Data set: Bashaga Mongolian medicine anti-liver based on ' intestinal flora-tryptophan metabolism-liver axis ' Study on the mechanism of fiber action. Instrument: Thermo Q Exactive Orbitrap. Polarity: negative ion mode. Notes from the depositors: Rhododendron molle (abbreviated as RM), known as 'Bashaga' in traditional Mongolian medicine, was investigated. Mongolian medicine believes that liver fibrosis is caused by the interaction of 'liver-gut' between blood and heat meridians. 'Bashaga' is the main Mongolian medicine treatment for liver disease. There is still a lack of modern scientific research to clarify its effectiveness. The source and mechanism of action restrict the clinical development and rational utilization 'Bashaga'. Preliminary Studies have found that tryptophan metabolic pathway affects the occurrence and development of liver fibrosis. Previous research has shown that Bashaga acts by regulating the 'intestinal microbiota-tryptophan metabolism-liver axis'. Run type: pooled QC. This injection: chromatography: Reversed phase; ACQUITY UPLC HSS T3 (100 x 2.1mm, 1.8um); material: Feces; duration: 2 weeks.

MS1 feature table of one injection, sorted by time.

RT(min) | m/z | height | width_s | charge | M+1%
4.22 | 397.222 | 1.8e5 | 15 | - | -
4.22 | 407.157 | 9.5e4 | 11 | - | -
4.22 | 473.276 | 9.5e4 | 28 | - | -
4.22 | 605.298 | 9.4e4 | 11 | - | -
4.22 | 463.271 | 7.7e4 | 28 | - | -
4.22 | 523.306 | 7.4e4 | 30 | - | -
4.22 | 552.363 | 6.6e4 | 17 | - | -
4.26 | 581.279 | 5.9e5 | 11 | 1 | 36
4.26 | 569.315 | 4.6e5 | 9 | 1 | 30
4.26 | 299.056 | 4.5e5 | 6 | - | -
4.26 | 415.179 | 3.7e5 | 15 | - | -
4.26 | 519.333 | 3.1e5 | 19 | 1 | 37
4.26 | 377.200 | 2.2e5 | 21 | - | -
4.26 | 395.244 | 2.1e5 | 45 | - | -
4.26 | 377.233 | 2.0e5 | 11 | - | -
4.26 | 357.228 | 1.3e5 | 24 | - | -
4.26 | 447.275 | 1.2e5 | 30 | - | -
4.26 | 417.264 | 1.0e5 | 50 | - | -
4.26 | 433.222 | 8.8e4 | 13 | - | -
4.26 | 531.297 | 8.6e4 | 37 | - | -
4.26 | 370.232 | 7.2e4 | 26 | - | -
4.26 | 237.113 | 6.9e4 | 11 | - | -
4.29 | 373.169 | 6.1e5 | 15 | - | -
4.29 | 132.867 | 6.0e5 | 52 | - | -
4.29 | 475.268 | 5.5e5 | 21 | 1 | 35
4.29 | 553.211 | 4.6e5 | 11 | 1 | 32
4.29 | 517.317 | 4.4e5 | 11 | 1 | 36
4.29 | 815.568 | 4.2e5 | 8 | - | -
4.29 | 357.134 | 4.1e5 | 11 | - | -
4.29 | 435.287 | 3.9e5 | 13 | - | -
4.29 | 397.038 | 3.6e5 | 8 | - | -
4.29 | 505.318 | 3.2e5 | 24 | 1 | 29
4.29 | 507.333 | 2.6e5 | 32 | - | -
4.29 | 414.232 | 2.4e5 | 11 | - | -
4.29 | 327.124 | 2.3e5 | 11 | - | -
4.29 | 440.020 | 2.3e5 | 6 | - | -
4.29 | 514.347 | 2.1e5 | 21 | - | -
4.29 | 163.039 | 2.0e5 | 11 | - | -
4.29 | 489.286 | 1.8e5 | 49 | - | -
4.29 | 361.202 | 1.6e5 | 13 | - | -
4.29 | 427.318 | 1.4e5 | 6 | - | -
4.29 | 549.344 | 1.4e5 | 13 | - | -
4.29 | 473.254 | 1.3e5 | 30 | - | -
4.29 | 509.348 | 1.3e5 | 48 | - | -
4.33 | 423.975 | 4.8e5 | 8 | - | -
4.33 | 491.119 | 4.7e5 | 8 | - | -
4.33 | 371.244 | 4.0e5 | 60 | 1 | 29
4.33 | 461.949 | 3.5e5 | 8 | - | -
4.33 | 344.216 | 1.2e5 | 8 | - | -
4.33 | 467.301 | 7.6e4 | 45 | - | -
4.36 | 565.248 | 6.4e5 | 8 | 1 | 32
4.36 | 501.323 | 4.8e5 | 11 | 1 | 28
4.36 | 403.270 | 2.8e5 | 15 | - | -
4.36 | 457.296 | 1.8e5 | 8 | - | -
4.36 | 525.289 | 1.0e5 | 26 | - | -
4.36 | 239.128 | 9.1e4 | 11 | - | -
4.36 | 111.019 | 7.9e4 | 41 | - | -
4.36 | 571.349 | 5.7e4 | 50 | - | -
4.40 | 453.235 | 3.5e5 | 9 | - | -
4.40 | 419.280 | 1.8e5 | 15 | 1 | 30
4.40 | 547.294 | 1.8e5 | 13 | - | -
4.40 | 379.249 | 1.5e5 | 13 | - | -
4.40 | 257.176 | 1.4e5 | 8 | - | -
4.40 | 439.180 | 1.1e5 | 15 | - | -
4.40 | 467.211 | 1.0e5 | 22 | - | -
4.40 | 542.316 | 8.9e4 | 13 | - | -
4.40 | 496.336 | 7.7e4 | 28 | - | -
4.40 | 313.202 | 6.1e4 | 32 | - | -
4.40 | 441.195 | 5.1e4 | 26 | - | -
4.43 | 211.133 | 6.3e5 | 9 | - | -
4.43 | 675.306 | 5.5e5 | 11 | 1 | 42
4.43 | 346.059 | 5.3e5 | 9 | - | -
4.43 | 463.307 | 4.3e5 | 60 | 1 | 32
4.43 | 321.171 | 4.1e5 | 9 | - | -
4.43 | 369.091 | 3.9e5 | 9 | - | -
4.43 | 459.275 | 2.8e5 | 11 | - | -
4.43 | 319.040 | 2.6e5 | 6 | - | -
4.43 | 500.298 | 2.3e5 | 9 | - | -
4.43 | 565.283 | 1.9e5 | 19 | - | -
4.43 | 443.174 | 1.4e5 | 11 | - | -
4.43 | 449.327 | 1.4e5 | 13 | - | -
4.43 | 481.280 | 1.0e5 | 13 | - | -
4.43 | 226.824 | 8.8e4 | 84 | - | -
4.43 | 529.283 | 8.7e4 | 50 | - | -
4.43 | 416.227 | 8.3e4 | 13 | - | -
4.43 | 280.612 | 7.6e4 | 15 | - | -
4.43 | 413.200 | 7.4e4 | 17 | - | -
4.43 | 529.338 | 6.7e4 | 15 | - | -
4.43 | 593.334 | 6.4e4 | 22 | - | -
4.47 | 473.291 | 4.8e5 | 13 | 1 | 29
4.47 | 359.280 | 4.5e5 | 15 | 1 | 20
4.47 | 167.143 | 3.6e5 | 9 | - | -
4.47 | 477.322 | 2.9e5 | 52 | - | -
4.47 | 354.010 | 2.4e5 | 9 | - | -
4.47 | 399.237 | 2.0e5 | 17 | - | -
4.47 | 685.254 | 1.6e5 | 13 | - | -
4.47 | 313.097 | 1.5e5 | 9 | - | -
4.47 | 394.244 | 1.4e5 | 15 | - | -
4.47 | 459.312 | 1.2e5 | 26 | - | -
4.47 | 581.202 | 9.3e4 | 9 | - | -
4.47 | 216.013 | 9.0e4 | 112 | - | -
4.47 | 177.091 | 8.2e4 | 17 | - | -
4.47 | 254.148 | 7.7e4 | 20 | - | -
4.47 | 535.291 | 3.7e4 | 19 | - | -
4.47 | 345.171 | 3.7e4 | 19 | - | -
4.51 | 299.186 | 5.9e5 | 13 | - | -
4.51 | 379.213 | 2.6e5 | 13 | - | -
4.51 | 393.265 | 1.0e5 | 11 | - | -
4.51 | 484.279 | 7.0e4 | 9 | - | -
4.54 | 365.233 | 5.1e5 | 11 | - | -
4.54 | 551.303 | 1.7e5 | 22 | - | -
4.54 | 286.622 | 1.7e5 | 13 | - | -
4.54 | 535.273 | 1.2e5 | 15 | - | -
4.54 | 369.137 | 1.1e5 | 9 | - | -
4.54 | 415.216 | 8.5e4 | 6 | - | -
4.54 | 395.208 | 6.6e4 | 30 | - | -
4.54 | 557.313 | 5.8e4 | 17 | - | -
4.54 | 509.257 | 5.8e4 | 26 | - | -
4.54 | 216.884 | 3.9e4 | 15 | - | -
4.58 | 553.210 | 3.6e5 | 9 | - | -
4.58 | 855.474 | 3.1e5 | 11 | 1 | 52
4.58 | 475.269 | 2.5e5 | 13 | - | -
4.58 | 224.803 | 2.4e5 | 86 | - | -
4.58 | 280.622 | 2.2e5 | 20 | 2 | 39
4.58 | 397.168 | 1.3e5 | 33 | - | -
4.58 | 559.348 | 8.2e4 | 26 | - | -
4.58 | 427.177 | 5.8e4 | 13 | - | -
4.58 | 401.200 | 5.8e4 | 39 | - | -
4.62 | 911.500 | 6.0e5 | 9 | 1 | 55
4.62 | 293.139 | 3.5e5 | 11 | - | -
4.62 | 539.304 | 2.1e5 | 33 | - | -
4.62 | 415.234 | 1.1e5 | 11 | - | -
4.62 | 391.249 | 9.8e4 | 11 | - | -
4.62 | 178.833 | 9.1e4 | 69 | - | -
4.62 | 385.168 | 8.4e4 | 24 | - | -
4.62 | 872.463 | 8.2e4 | 9 | - | -
4.62 | 196.906 | 7.3e4 | 39 | - | -
4.62 | 315.218 | 5.0e4 | 11 | - | -
4.62 | 427.269 | 4.9e4 | 13 | - | -
4.62 | 122.024 | 4.3e4 | 50 | - | -
4.62 | 483.206 | 4.0e4 | 11 | - | -
4.65 | 521.348 | 5.9e5 | 9 | 1 | 39
4.65 | 337.202 | 2.1e5 | 9 | - | -
4.65 | 796.456 | 1.9e5 | 7 | 1 | 32
4.65 | 279.797 | 1.8e5 | 54 | - | -
4.65 | 279.160 | 1.6e5 | 9 | - | -
4.65 | 271.155 | 1.4e5 | 15 | - | -
4.65 | 523.274 | 9.2e4 | 15 | - | -
4.65 | 433.296 | 8.5e4 | 11 | - | -
4.65 | 339.217 | 7.2e4 | 26 | - | -
4.65 | 281.794 | 6.7e4 | 56 | - | -
4.65 | 326.206 | 6.2e4 | 17 | - | -
4.65 | 469.317 | 6.2e4 | 22 | - | -
4.65 | 515.322 | 5.2e4 | 15 | - | -
4.65 | 483.295 | 4.9e4 | 35 | - | -
4.65 | 119.946 | 4.2e4 | 59 | - | -
4.65 | 160.024 | 3.7e4 | 11 | - | -
4.69 | 253.144 | 3.9e5 | 30 | - | -
4.69 | 351.218 | 3.6e5 | 15 | - | -
4.69 | 399.184 | 2.8e5 | 15 | 1 | 19
4.69 | 333.207 | 2.8e5 | 9 | 1 | 23
4.69 | 224.826 | 2.7e5 | 50 | - | -
4.69 | 285.207 | 2.7e5 | 9 | - | -
4.69 | 323.153 | 2.7e5 | 9 | - | -
4.69 | 209.948 | 2.4e5 | 46 | - | -
4.69 | 225.926 | 1.8e5 | 58 | - | -
4.69 | 331.155 | 1.8e5 | 11 | - | -
4.69 | 361.238 | 1.5e5 | 9 | - | -
4.69 | 241.144 | 1.5e5 | 15 | - | -
4.69 | 257.176 | 1.4e5 | 9 | - | -
4.69 | 207.931 | 1.2e5 | 67 | - | -
4.69 | 478.325 | 9.5e4 | 35 | - | -
4.69 | 219.845 | 8.3e4 | 44 | - | -
4.69 | 381.265 | 7.3e4 | 13 | - | -
4.69 | 221.842 | 5.8e4 | 39 | - | -
4.69 | 316.739 | 5.2e4 | 44 | - | -
4.69 | 437.290 | 4.4e4 | 11 | - | -
4.69 | 171.065 | 4.1e4 | 24 | - | -
4.72 | 245.895 | 6.2e5 | 52 | - | -
4.72 | 343.073 | 2.5e5 | 9 | - | -
4.72 | 479.338 | 1.2e5 | 37 | - | -
4.72 | 263.129 | 8.8e4 | 9 | - | -
4.72 | 307.191 | 7.8e4 | 7 | - | -
4.72 | 303.109 | 6.7e4 | 17 | - | -
4.72 | 375.218 | 5.2e4 | 65 | - | -
4.72 | 125.872 | 5.2e4 | 31 | - | -
4.72 | 229.181 | 4.0e4 | 26 | - | -
4.72 | 527.359 | 3.7e4 | 13 | - | -
4.76 | 720.357 | 3.6e5 | 9 | - | -
4.76 | 471.275 | 3.1e5 | 11 | - | -
4.76 | 291.124 | 2.9e5 | 11 | - | -
4.76 | 225.055 | 1.8e5 | 11 | - | -
4.76 | 498.250 | 1.4e5 | 13 | - | -
4.76 | 307.119 | 1.3e5 | 9 | - | -
4.76 | 385.238 | 1.2e5 | 9 | - | -
4.76 | 431.244 | 6.4e4 | 15 | - | -
4.76 | 425.166 | 5.1e4 | 9 | - | -
4.76 | 211.946 | 4.2e4 | 17 | - | -
4.80 | 765.442 | 3.5e5 | 9 | 1 | 40
4.80 | 449.185 | 2.5e5 | 9 | - | -
4.80 | 471.242 | 2.5e5 | 13 | - | -
4.80 | 327.181 | 2.2e5 | 11 | - | -
4.80 | 396.215 | 1.9e5 | 9 | - | -
4.80 | 579.263 | 1.9e5 | 11 | - | -
4.80 | 485.327 | 1.9e5 | 9 | - | -
4.80 | 537.380 | 1.0e5 | 11 | - | -
4.80 | 611.345 | 9.6e4 | 22 | 1 | 33
4.80 | 543.263 | 8.8e4 | 15 | - | -
4.80 | 492.281 | 8.2e4 | 26 | - | -
4.80 | 467.250 | 7.6e4 | 13 | - | -
4.80 | 529.320 | 6.9e4 | 9 | - | -
4.80 | 448.315 | 6.6e4 | 13 | - | -
4.80 | 506.320 | 5.1e4 | 24 | - | -
4.80 | 303.163 | 4.6e4 | 17 | - | -
4.80 | 112.998 | 4.2e4 | 33 | - | -
4.83 | 267.127 | 3.2e5 | 9 | - | -
4.83 | 553.320 | 2.7e5 | 11 | 1 | 35
4.83 | 497.349 | 2.3e5 | 15 | 1 | 27
4.83 | 240.902 | 1.9e5 | 46 | - | -
4.83 | 221.118 | 1.6e5 | 9 | - | -
4.83 | 385.205 | 1.6e5 | 15 | - | -
4.83 | 491.338 | 1.5e5 | 102 | - | -
4.83 | 247.892 | 8.4e4 | 41 | - | -
4.83 | 292.622 | 8.1e4 | 24 | - | -
4.83 | 376.216 | 6.9e4 | 9 | - | -
4.83 | 431.265 | 6.5e4 | 13 | - | -
4.83 | 337.238 | 5.4e4 | 39 | - | -
4.83 | 480.342 | 4.0e4 | 20 | - | -
4.83 | 303.218 | 3.7e4 | 13 | - | -
4.87 | 467.313 | 4.4e5 | 7 | - | -
4.87 | 421.307 | 3.3e5 | 7 | - | -
4.87 | 387.254 | 3.2e5 | 9 | - | -
4.87 | 524.305 | 2.8e5 | 11 | 1 | 35
4.87 | 433.259 | 2.8e5 | 11 | - | -
4.87 | 541.316 | 1.5e5 | 11 | - | -
4.87 | 357.265 | 1.5e5 | 17 | - | -
4.87 | 388.258 | 1.4e5 | 9 | - | -
4.87 | 208.936 | 1.3e5 | 112 | - | -
4.87 | 619.257 | 1.3e5 | 13 | - | -
4.87 | 483.206 | 1.2e5 | 9 | - | -
4.87 | 469.226 | 1.1e5 | 15 | - | -
4.87 | 511.273 | 9.5e4 | 17 | - | -
4.87 | 249.849 | 9.0e4 | 26 | - | -
4.87 | 457.282 | 8.7e4 | 11 | - | -
4.87 | 508.336 | 5.4e4 | 20 | - | -
4.87 | 510.315 | 5.2e4 | 15 | - | -
4.87 | 447.275 | 5.1e4 | 24 | - | -
4.87 | 495.369 | 4.7e4 | 17 | - | -
4.87 | 146.024 | 4.2e4 | 28 | - | -
4.87 | 244.897 | 3.5e4 | 17 | - | -
4.91 | 357.174 | 5.5e5 | 9 | - | -
4.91 | 149.912 | 4.6e5 | 43 | - | -
4.91 | 491.278 | 3.0e5 | 26 | - | -
4.91 | 488.310 | 2.7e5 | 9 | - | -
4.91 | 435.275 | 2.5e5 | 11 | - | -
4.91 | 591.319 | 2.2e5 | 9 | - | -
4.91 | 285.126 | 2.1e5 | 11 | - | -
4.91 | 535.237 | 1.3e5 | 13 | - | -
4.91 | 177.091 | 1.1e5 | 9 | - | -
4.91 | 774.444 | 9.8e4 | 9 | 1 | 51
4.91 | 207.836 | 7.2e4 | 39 | - | -
4.91 | 217.877 | 5.7e4 | 26 | - | -
4.91 | 521.258 | 5.7e4 | 17 | - | -
4.91 | 315.109 | 5.6e4 | 20 | - | -
4.91 | 383.153 | 3.9e4 | 15 | - | -
4.94 | 498.290 | 5.6e5 | 9 | - | -
4.94 | 475.307 | 4.1e5 | 22 | 1 | 32
4.94 | 389.270 | 2.7e5 | 9 | 1 | 31
4.94 | 193.910 | 2.2e5 | 50 | - | -
4.94 | 306.816 | 1.7e5 | 93 | - | -
4.94 | 638.331 | 9.9e4 | 26 | - | -
4.94 | 668.402 | 8.8e4 | 9 | - | -
4.94 | 443.280 | 8.4e4 | 33 | - | -
4.94 | 529.338 | 5.6e4 | 24 | - | -
4.94 | 483.333 | 5.4e4 | 30 | - | -
4.94 | 218.876 | 5.2e4 | 28 | - | -
4.94 | 145.930 | 4.7e4 | 26 | - | -
4.94 | 211.921 | 3.9e4 | 37 | - | -
4.98 | 207.102 | 6.1e5 | 9 | - | -
4.98 | 651.411 | 5.5e5 | 11 | 1 | 39
4.98 | 515.302 | 3.6e5 | 11 | 1 | 38
4.98 | 243.160 | 2.8e5 | 9 | - | -
4.98 | 251.092 | 2.5e5 | 11 | - | -
4.98 | 777.312 | 1.7e5 | 9 | - | -
4.98 | 226.801 | 1.5e5 | 78 | - | -
4.98 | 179.107 | 1.5e5 | 9 | - | -
4.98 | 501.286 | 1.4e5 | 15 | - | -
4.98 | 385.260 | 6.3e4 | 33 | - | -
4.98 | 251.846 | 5.1e4 | 24 | - | -
4.98 | 497.293 | 4.8e4 | 9 | - | -
4.98 | 715.338 | 4.4e4 | 9 | - | -
5.02 | 399.185 | 2.5e5 | 11 | - | -
5.02 | 383.223 | 1.4e5 | 9 | - | -
5.02 | 314.818 | 5.2e4 | 20 | - | -
5.02 | 401.234 | 5.0e4 | 13 | - | -
5.02 | 259.816 | 4.4e4 | 30 | - | -
5.02 | 123.008 | 3.5e4 | 33 | - | -
5.05 | 503.232 | 2.6e5 | 9 | - | -
5.05 | 483.273 | 2.4e5 | 33 | 1 | 23
5.05 | 457.296 | 1.7e5 | 22 | 1 | 28
5.05 | 555.354 | 1.2e5 | 43 | - | -
5.05 | 331.192 | 9.4e4 | 13 | - | -
5.05 | 369.138 | 9.4e4 | 9 | - | -
5.05 | 293.630 | 7.8e4 | 24 | - | -
5.05 | 423.205 | 5.5e4 | 17 | - | -
5.05 | 325.166 | 5.3e4 | 17 | - | -
5.05 | 243.196 | 4.7e4 | 26 | - | -
5.05 | 262.858 | 4.0e4 | 15 | - | -
5.05 | 571.330 | 3.8e4 | 28 | - | -
5.09 | 451.270 | 5.7e5 | 15 | 1 | 30
5.09 | 280.124 | 4.1e5 | 63 | 2 | 37
5.09 | 343.249 | 1.6e5 | 9 | - | -
5.09 | 402.312 | 1.0e5 | 9 | - | -
5.09 | 507.369 | 4.5e4 | 17 | - | -
5.09 | 378.237 | 3.3e4 | 15 | - | -
5.12 | 535.364 | 4.0e5 | 13 | 1 | 36
5.12 | 553.284 | 2.1e5 | 13 | 1 | 35
5.12 | 445.296 | 1.7e5 | 22 | 1 | 31
5.12 | 545.279 | 1.5e5 | 15 | - | -
5.12 | 259.191 | 1.1e5 | 9 | - | -
5.12 | 553.246 | 1.0e5 | 11 | - | -
5.12 | 383.207 | 7.8e4 | 9 | - | -
5.12 | 507.261 | 7.7e4 | 9 | - | -
5.12 | 433.296 | 6.0e4 | 11 | - | -
5.12 | 441.286 | 4.3e4 | 71 | - | -
5.12 | 362.714 | 3.7e4 | 17 | - | -
5.12 | 433.223 | 3.6e4 | 20 | - | -
5.16 | 311.186 | 3.7e5 | 9 | - | -
5.16 | 485.291 | 3.3e5 | 15 | 1 | 34
5.16 | 249.113 | 2.6e5 | 9 | - | -
5.16 | 811.485 | 1.9e5 | 13 | - | -
5.16 | 719.414 | 1.7e5 | 20 | 1 | 49
5.16 | 222.913 | 4.6e4 | 9 | - | -
5.20 | 596.323 | 6.0e5 | 22 | 1 | 36
5.20 | 498.282 | 3.6e5 | 13 | - | -
5.20 | 495.333 | 3.4e5 | 19 | 1 | 36
5.20 | 495.296 | 1.4e5 | 11 | - | -
5.20 | 335.223 | 1.1e5 | 9 | - | -
5.20 | 555.332 | 1.0e5 | 11 | - | -
5.20 | 419.244 | 8.2e4 | 11 | - | -
5.20 | 399.275 | 5.4e4 | 15 | - | -
5.20 | 333.207 | 4.2e4 | 24 | - | -
5.20 | 700.135 | 4.0e4 | 20 | - | -
5.20 | 656.445 | 3.8e4 | 15 | - | -
5.23 | 325.202 | 3.2e5 | 22 | - | -
5.23 | 879.634 | 3.0e5 | 7 | - | -
5.23 | 567.299 | 1.8e5 | 17 | - | -
5.23 | 551.269 | 1.6e5 | 9 | - | -
5.23 | 513.289 | 1.2e5 | 11 | - | -
5.23 | 421.190 | 1.2e5 | 9 | - | -
5.23 | 552.204 | 9.7e4 | 13 | - | -
5.23 | 155.896 | 9.1e4 | 11 | - | -
5.23 | 252.778 | 8.9e4 | 15 | - | -
5.23 | 237.186 | 8.7e4 | 11 | - | -
5.23 | 211.882 | 7.6e4 | 13 | - | -
5.23 | 254.775 | 4.2e4 | 22 | - | -
5.27 | 554.205 | 5.9e5 | 11 | 1 | 28
5.27 | 126.904 | 4.8e5 | 11 | - | -
5.27 | 580.198 | 4.3e5 | 11 | 1 | 38
5.27 | 527.187 | 4.3e5 | 9 | - | -
5.27 | 476.263 | 4.2e5 | 9 | 1 | 36
5.27 | 165.018 | 4.1e5 | 9 | - | -
5.27 | 544.177 | 4.1e5 | 11 | - | -
5.27 | 461.291 | 3.9e5 | 13 | 1 | 26
5.27 | 135.970 | 3.7e5 | 11 | - | -
5.27 | 449.327 | 3.6e5 | 19 | - | -
5.27 | 265.144 | 2.9e5 | 13 | - | -
5.27 | 552.127 | 2.8e5 | 9 | - | -
5.27 | 605.203 | 2.7e5 | 13 | 1 | 30
5.27 | 551.304 | 2.5e5 | 13 | 1 | 32
5.27 | 571.195 | 2.4e5 | 11 | - | -
5.27 | 191.945 | 2.3e5 | 59 | - | -
5.27 | 578.219 | 2.3e5 | 11 | 1 | 52
5.27 | 535.220 | 2.0e5 | 13 | 1 | 36
5.27 | 423.185 | 2.0e5 | 9 | - | -
5.27 | 554.124 | 1.8e5 | 19 | 1 | 30
5.27 | 498.319 | 1.8e5 | 15 | 1 | 43
5.27 | 126.880 | 1.7e5 | 7 | - | -
5.27 | 383.243 | 1.7e5 | 13 | - | -
5.27 | 401.200 | 1.6e5 | 9 | - | -
5.27 | 572.344 | 1.5e5 | 11 | - | -
5.27 | 573.196 | 1.1e5 | 11 | - | -
5.27 | 392.229 | 1.1e5 | 13 | - | -
5.27 | 128.877 | 1.1e5 | 13 | - | -
5.27 | 225.055 | 1.1e5 | 11 | - | -
5.27 | 245.043 | 1.1e5 | 13 | - | -
5.27 | 529.185 | 1.0e5 | 9 | - | -
5.27 | 622.193 | 9.8e4 | 19 | - | -
5.27 | 158.846 | 9.6e4 | 26 | - | -
5.27 | 444.168 | 9.4e4 | 11 | - | -
5.27 | 199.886 | 9.1e4 | 28 | - | -
5.27 | 160.024 | 8.9e4 | 13 | - | -
5.27 | 683.145 | 8.9e4 | 15 | - | -
5.27 | 465.286 | 8.6e4 | 15 | - | -
5.27 | 541.284 | 8.5e4 | 9 | - | -
5.27 | 335.187 | 8.4e4 | 11 | - | -
5.27 | 556.353 | 8.2e4 | 22 | - | -
5.27 | 527.304 | 7.7e4 | 39 | - | -
5.27 | 248.922 | 4.1e4 | 13 | - | -
5.27 | 166.832 | 4.1e4 | 26 | - | -
